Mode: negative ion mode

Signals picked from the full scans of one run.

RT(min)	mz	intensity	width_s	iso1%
16.33	125.928	3.0e1	11	-
16.33	467.317	2.8e1	4	-
16.33	482.317	1.1e1	5	-
16.35	263.160	2.7e1	9	-
16.35	325.181	2.5e1	7	-
16.35	132.922	7.7e0	4	-
16.35	221.833	6.1e0	4	-
16.35	454.339	7.8e0	3	-
16.35	249.150	6.1e0	6	-
16.36	655.461	2.0e1	7	-
16.36	465.327	1.9e1	3	-
16.36	176.845	7.4e0	4	-
16.37	102.935	2.0e1	5	-
16.37	714.188	1.7e1	8	-
16.37	657.429	1.5e1	6	-
16.37	135.892	1.5e1	3	-
16.37	597.393	1.3e1	6	-
16.37	308.753	8.1e0	4	-
16.38	182.994	7.1e0	2	-
16.39	144.922	3.0e1	5	-
16.39	485.270	2.4e1	4	-
16.39	236.818	1.6e1	6	-
16.39	720.481	6.1e0	4	-
16.40	222.842	1.3e1	6	-
16.40	670.472	1.3e1	5	-
16.40	183.854	8.1e0	3	-
16.41	293.179	3.1e1	4	-
16.41	162.838	2.8e1	6	-
16.41	467.301	2.1e1	3	-
16.41	667.504	2.0e1	3	-
16.41	425.098	1.3e1	4	-
16.41	164.836	1.0e1	4	-
16.41	902.665	2.1e1	6	-
16.41	114.932	1.7e1	7	-
16.41	265.154	1.2e1	5	-
16.41	845.598	1.0e1	3	-
16.43	807.599	5.1e0	4	-
16.45	154.944	8.1e0	5	-
16.46	293.173	2.9e1	2	-
16.46	723.582	1.0e1	4	-
16.46	225.792	8.1e0	5	-
16.47	263.164	2.7e1	8	-
16.47	160.842	2.5e1	16	-
16.47	614.452	1.4e1	5	-
16.47	637.131	1.3e1	5	-
16.48	481.327	2.2e1	9	-
16.48	465.327	1.9e1	4	-
16.48	707.448	1.3e1	6	-
16.48	164.831	9.1e0	4	-
16.48	507.337	8.1e0	3	-
16.48	132.991	6.1e0	5	-
16.49	926.231	1.9e1	5	-
16.49	197.852	1.3e1	6	-
16.50	457.312	8.1e0	3	-
16.51	162.840	3.1e1	12	-
16.51	195.807	2.4e1	18	-
16.51	137.894	5.1e0	3	-
16.51	102.932	1.9e1	7	-
16.51	887.683	1.8e1	3	-
16.51	114.930	1.6e1	6	-
16.51	132.866	1.1e1	5	-
16.51	510.310	7.6e0	3	-
16.52	901.657	3.1e1	8	-
16.52	485.271	2.6e1	8	-
16.52	199.804	1.8e1	5	-
16.52	216.849	1.5e1	3	-
16.52	118.904	1.2e1	4	-
16.53	614.468	1.6e1	5	-
16.53	164.841	9.4e0	3	-
16.54	406.270	3.4e1	4	-
16.54	325.184	3.3e1	7	-
16.54	218.825	2.4e1	4	-
16.54	120.994	2.4e1	5	-
16.54	641.463	7.7e0	5	-
16.54	457.331	6.4e0	5	-
16.55	613.455	3.5e1	7	-
16.56	902.666	3.3e1	7	-
16.56	236.817	1.3e1	4	-
16.56	917.656	1.0e1	4	-
16.56	492.095	6.1e0	5	-
16.57	184.864	2.2e1	12	-
16.57	219.825	1.6e1	5	-
16.57	888.697	1.5e1	6	-
16.57	182.986	1.3e1	7	-
16.57	681.523	2.0e1	6	-
16.57	509.298	1.4e1	4	-
16.57	585.350	1.0e1	5	-
16.58	263.161	2.8e1	9	-
16.58	496.312	2.3e1	4	-
16.58	102.936	2.3e1	6	-
16.58	791.175	7.8e0	5	-
16.58	145.927	7.1e0	7	-
16.58	185.863	6.1e0	6	-
16.58	904.684	6.1e0	3	-
16.59	926.226	2.1e1	4	-
16.59	118.898	1.5e1	10	-
16.59	198.858	1.2e1	7	-
16.59	454.332	1.0e1	4	-
16.61	714.174	1.4e1	3	-
16.61	137.889	8.1e0	5	-
16.61	326.176	7.1e0	4	-
16.62	132.867	8.1e0	4	-
16.62	368.962	1.0e1	5	-
16.63	132.997	7.1e0	4	-
16.64	925.227	2.9e1	4	-
16.65	807.637	9.1e0	5	-
16.66	144.923	3.4e1	14	-
16.66	523.327	2.1e1	6	-
16.67	325.184	1.9e1	8	-
16.67	160.917	5.1e0	5	-
16.68	485.277	2.3e1	5	-
16.68	681.515	2.2e1	5	-
16.69	197.810	2.1e1	3	-
16.69	563.426	1.6e1	6	-
16.70	125.926	2.1e1	4	-
16.70	114.933	1.0e1	4	-
16.71	162.844	1.5e1	3	-
16.71	182.984	1.4e1	6	-
16.71	715.159	1.0e1	5	-
16.71	180.841	7.1e0	5	-
16.71	326.195	5.1e0	3	-
16.72	201.859	2.6e1	9	-
16.72	653.468	1.3e1	7	-
16.72	150.891	1.1e1	3	-
16.73	691.542	1.9e1	5	-
16.73	453.318	1.9e1	7	-
16.73	135.894	1.8e1	11	-
16.74	234.819	3.0e1	3	-
16.74	714.190	1.4e1	3	-
16.76	218.824	3.1e1	6	-
16.76	713.172	2.9e1	21	-
16.76	293.177	2.4e1	4	-
16.78	369.302	1.3e1	4	-
16.78	457.324	1.3e1	3	-
16.78	195.816	1.0e1	6	-
16.79	137.890	1.1e1	6	-
16.79	184.866	2.6e1	12	-
16.80	162.839	1.2e1	5	-
16.80	486.274	9.1e0	3	-
16.82	234.815	3.3e1	4	-
16.82	925.237	2.5e1	5	-
16.83	692.527	1.8e1	3	-
16.83	1001.255	1.6e1	7	68
16.83	236.818	1.5e1	11	-
16.83	764.555	1.3e1	5	-
16.83	541.409	9.1e0	4	-
16.84	263.164	2.9e1	5	-
16.84	572.429	2.6e1	5	-
16.84	220.818	1.2e1	7	-
16.84	507.363	1.0e1	7	-
16.84	639.461	2.7e1	7	-
16.84	293.173	1.9e1	5	-
16.85	160.916	9.1e0	4	-
16.86	201.855	3.0e1	6	-
16.86	218.821	2.8e1	6	-
16.86	135.893	2.2e1	10	-
16.87	218.826	3.4e1	5	-
16.87	406.264	3.0e1	8	-
16.87	125.927	2.0e1	6	-
16.87	807.622	1.6e1	7	-
16.88	407.263	1.7e1	6	-
16.88	264.157	6.2e0	5	-
16.89	452.324	3.1e1	5	-
16.89	325.185	2.7e1	3	-
16.89	195.816	1.3e1	4	-
16.90	395.255	1.0e1	4	-
16.91	102.935	1.2e1	8	-
16.92	263.162	2.7e1	21	-
16.92	114.939	1.4e1	5	-
16.92	219.820	9.1e0	5	-
16.93	699.490	1.7e1	6	-
16.93	573.417	1.3e1	4	-
16.93	715.149	7.1e0	3	-
16.94	216.846	1.4e1	5	-
16.94	145.921	9.1e0	3	-
16.95	901.676	2.1e1	4	-
16.95	222.840	1.7e1	3	-
16.95	197.811	1.3e1	4	-
16.95	198.862	1.4e1	11	-
16.95	585.363	1.2e1	6	-
16.96	485.276	3.0e1	10	-
16.96	681.510	2.2e1	5	-
16.96	220.822	1.3e1	7	-
16.96	698.520	1.0e1	4	-
16.97	925.215	3.4e1	8	-
16.97	325.182	2.6e1	3	-
16.97	518.956	1.1e1	3	-
16.98	577.451	1.5e1	5	-
16.98	118.926	9.3e0	6	-
16.99	459.326	1.5e1	5	-
16.99	219.824	9.4e0	4	-
17.01	220.826	1.7e1	3	-
17.01	791.194	8.7e0	5	-
17.01	541.415	2.6e1	7	-
17.02	355.281	3.4e1	3	-
17.02	118.902	2.7e1	3	-
17.02	737.582	1.0e1	6	-
17.02	729.474	7.1e0	5	-
17.03	901.651	2.5e1	3	-
17.03	339.192	1.4e1	4	-
17.03	639.475	1.2e1	5	-
17.03	915.670	1.2e1	4	-
17.03	283.267	1.1e1	6	-
17.04	683.483	3.4e1	4	-
17.04	195.813	2.8e1	3	-
17.04	197.807	2.6e1	5	-
17.04	667.498	2.2e1	9	-
17.04	132.867	1.4e1	6	-
17.04	168.992	1.0e1	3	-
17.04	542.429	1.0e1	5	-
17.04	711.495	1.0e1	5	-
17.04	311.168	6.1e0	6	-
17.04	223.027	6.1e0	3	-
17.05	533.323	1.7e1	2	-
17.05	684.477	1.4e1	4	-
17.05	118.929	1.2e1	4	-
17.05	859.589	1.1e1	2	-
17.05	903.667	9.1e0	6	-
17.05	1002.303	8.8e0	4	-
17.05	1105.874	5.1e0	4	-
17.06	925.213	3.1e1	4	-
17.06	293.177	1.9e1	2	-
17.06	150.888	9.1e0	7	-
17.06	521.367	8.1e0	3	-
17.06	339.198	1.6e1	3	-
17.06	735.522	7.1e0	2	-
17.07	805.599	2.7e1	17	-
17.07	197.851	1.5e1	4	-
17.08	709.549	1.7e1	5	-
17.08	737.596	1.0e1	4	-
17.09	201.853	3.4e1	6	-
17.09	700.494	3.2e1	2	-
17.09	236.813	2.9e1	3	-
17.09	438.342	1.7e1	5	-
17.09	233.160	8.1e0	5	-
17.10	683.495	3.5e1	16	-
17.10	125.927	1.7e1	13	-
17.10	493.356	1.4e1	4	-
17.11	120.900	1.2e1	6	-
17.11	139.946	6.1e0	4	-
17.12	926.205	2.2e1	9	-
17.12	137.890	1.6e1	4	-
17.12	645.527	1.1e1	7	-
17.12	180.842	7.1e0	5	-
17.12	807.638	2.0e1	5	-
17.12	1120.825	9.1e0	4	-
17.12	302.805	8.1e0	4	-
17.13	765.576	1.3e1	6	-
17.14	681.517	2.2e1	8	-
17.14	235.817	1.6e1	6	-
17.16	685.488	1.3e1	5	-
17.16	527.441	1.0e1	4	-
17.16	718.939	1.0e1	6	-
17.17	339.193	1.6e1	9	-
17.17	102.932	1.4e1	10	-
17.17	497.315	1.2e1	4	-
17.17	160.843	9.1e0	6	-
17.18	709.561	2.6e1	4	-
17.18	666.231	6.0e0	4	-
17.19	132.901	2.3e1	5	-
17.19	695.535	1.9e1	5	-
17.19	368.977	1.2e1	5	-
17.19	232.823	8.1e0	5	-
17.20	339.199	2.3e1	3	-
17.20	599.358	1.9e1	4	-
17.20	182.988	1.1e1	4	-
17.20	497.321	8.1e0	5	-
17.21	572.424	2.0e1	3	-
17.21	293.180	1.9e1	6	-
17.21	834.625	8.1e0	4	-
17.21	724.553	7.1e0	5	-
17.21	185.856	6.1e0	3	-
17.21	299.253	6.1e0	7	-
17.22	527.445	3.3e1	4	-
17.22	407.264	1.7e1	4	-
17.22	238.829	1.1e1	7	-
17.23	685.506	1.2e1	6	-
17.23	132.867	1.2e1	4	-
17.23	691.524	3.1e1	20	-
17.23	176.843	9.0e0	4	-
17.24	118.901	2.8e1	12	-
17.24	150.894	1.4e1	4	-
17.25	137.889	1.9e1	4	-
17.25	637.416	8.1e0	4	-
17.26	806.612	2.2e1	5	-
17.26	195.806	1.6e1	4	-
17.27	184.861	2.7e1	7	-
17.27	222.841	2.3e1	6	-
17.28	102.931	1.1e1	4	-
17.28	1119.876	1.1e1	4	-
17.28	727.481	1.1e1	5	-
17.29	493.327	1.2e1	6	-
17.30	700.499	3.2e1	8	-
17.30	805.604	3.0e1	6	-
17.30	118.925	1.6e1	2	-
17.30	711.522	1.1e1	4	-
17.31	709.553	2.1e1	6	-
17.33	407.259	1.8e1	3	-
17.33	696.550	1.6e1	4	-
17.33	339.205	1.4e1	6	-
17.33	888.655	8.1e0	3	-
17.34	495.347	2.1e1	5	-
17.34	901.690	1.3e1	6	-
17.34	714.155	1.1e1	4	-
17.34	236.817	3.1e1	16	-
17.34	763.549	1.7e1	5	-
17.34	132.872	1.4e1	3	-
17.34	302.816	1.0e1	5	-
17.35	114.930	1.2e1	7	-
17.35	232.829	9.5e0	4	-
17.36	485.272	2.8e1	4	-
17.36	125.927	1.6e1	7	-
17.37	325.187	2.2e1	3	-
17.37	645.520	1.4e1	7	-
17.37	573.188	1.2e1	4	-
17.37	760.610	7.1e0	3	-
17.39	691.514	2.5e1	4	-
17.39	219.823	1.1e1	4	-
17.39	491.354	6.1e0	9	-
17.39	406.274	3.4e1	4	-
17.39	437.344	2.5e1	7	-
17.39	145.917	9.8e0	4	-
17.40	926.215	1.8e1	4	-
17.40	714.167	1.7e1	5	-
17.40	232.826	1.4e1	5	-
17.40	919.689	1.2e1	6	-
17.40	102.929	1.1e1	4	-
17.40	1180.806	1.0e1	5	-
17.41	681.516	3.3e1	4	-
17.41	670.507	1.9e1	5	-
17.42	339.196	1.3e1	4	-
17.42	569.422	5.4e0	4	-
17.43	220.818	3.0e1	5	-
17.43	725.514	1.0e1	4	-
17.44	805.617	2.9e1	5	-
17.45	805.596	2.9e1	5	-
17.45	709.528	2.2e1	5	-
17.45	495.328	1.4e1	4	-
17.45	132.865	1.2e1	7	-
17.45	713.174	2.8e1	5	-
17.45	887.640	9.1e0	2	-
17.45	718.960	9.1e0	4	-
17.45	1338.990	7.1e0	5	-
17.46	806.613	2.1e1	10	-
17.46	809.572	5.1e0	6	-
17.47	482.340	1.8e1	3	-
17.47	926.225	1.6e1	4	-
17.48	145.920	1.8e1	6	-
17.48	655.443	1.4e1	5	-
17.48	138.017	5.1e0	5	-
17.49	118.900	3.3e1	15	-
17.49	263.165	2.8e1	4	-
17.49	195.813	1.3e1	5	-
17.49	795.604	1.0e1	6	-
17.50	178.841	8.8e0	3	-
17.50	325.186	3.1e1	10	-
17.50	160.839	1.2e1	5	-
17.50	132.991	1.1e1	3	-
17.50	917.630	1.1e1	5	-
17.50	185.864	5.4e0	4	-
17.51	653.493	2.5e1	7	-
17.51	202.858	1.2e1	4	-
17.51	232.820	9.1e0	3	-
17.52	654.505	1.0e1	6	-
17.54	915.646	3.0e1	12	-
17.54	1029.590	2.1e1	6	-
17.54	835.624	8.1e0	5	-
17.54	239.057	7.1e0	3	-
17.54	1337.988	6.1e0	5	-
17.55	805.599	3.0e1	3	-
17.55	120.899	1.4e1	4	-
17.55	573.171	1.1e1	5	-
17.55	302.803	9.1e0	5	-
17.55	751.517	6.1e0	4	-
17.56	137.890	1.7e1	17	-
17.56	397.324	1.6e1	4	-
17.56	475.372	5.1e0	4	-
17.56	585.397	9.0e0	6	-
17.58	437.333	2.3e1	4	-
17.59	201.851	2.5e1	6	-
17.60	136.862	2.3e1	4	-
17.60	807.632	1.6e1	4	-
17.60	482.344	1.4e1	6	-
17.61	805.616	2.5e1	4	-
17.61	203.863	1.5e1	5	-
17.61	572.421	1.5e1	5	-
17.61	145.922	1.3e1	3	-
17.61	222.845	2.2e1	4	-
17.61	132.924	1.3e1	3	-
17.61	102.932	1.3e1	16	-
17.61	127.900	1.2e1	3	-
17.62	685.502	3.2e1	7	-
17.62	339.195	2.0e1	4	-
17.62	325.171	2.0e1	5	-
17.62	256.102	6.5e0	4	-
17.63	395.257	8.1e0	3	-
17.64	695.545	3.0e1	5	-
17.64	349.216	1.7e1	3	-
17.64	655.424	1.1e1	3	-
17.66	713.176	2.4e1	6	-
